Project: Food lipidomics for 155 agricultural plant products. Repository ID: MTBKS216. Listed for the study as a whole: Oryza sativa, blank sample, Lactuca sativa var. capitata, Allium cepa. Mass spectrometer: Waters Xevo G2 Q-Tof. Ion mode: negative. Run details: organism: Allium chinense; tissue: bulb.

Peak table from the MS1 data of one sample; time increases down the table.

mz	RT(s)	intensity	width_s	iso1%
144.882	829	2.9e2	4	-
134.035	829	2.3e2	3	-
278.739	829	2.9e2	3	-
142.883	830	3.7e2	3	-
107.021	830	2.7e2	2	-
148.051	830	2.7e2	5	-
164.834	830	3.4e2	1	-
324.713	830	3.0e2	2	-
123.057	830	1.8e2	2	-
109.038	831	5.5e2	6	-
180.922	833	3.3e2	2	-
324.716	833	1.9e2	2	-
303.942	833	1.8e2	2	-
107.028	834	2.6e2	2	-
187.864	834	4.0e2	2	-
178.981	834	3.7e2	4	-
146.936	834	2.2e2	2	-
206.971	834	3.3e2	2	-
276.743	834	2.5e2	4	-
160.842	835	4.4e2	3	-
146.875	835	1.9e2	1	-
142.882	835	3.8e2	1	-
210.951	835	3.3e2	2	-
100.931	835	1.9e2	3	-
255.827	836	2.8e2	3	-
191.022	836	2.0e2	3	-
278.738	836	2.3e2	2	-
318.722	836	1.9e2	2	-
136.050	836	3.0e2	1	-
257.818	836	2.7e2	1	-
182.926	836	2.1e2	6	-
133.011	837	5.0e2	3	-
162.838	837	2.4e2	3	-
134.864	837	6.8e2	1	-
257.824	837	3.4e2	2	-
303.943	837	2.4e2	3	-
106.041	838	2.5e2	3	-
160.839	838	4.0e2	2	-
136.862	838	3.3e2	5	-
263.888	838	1.8e2	3	-
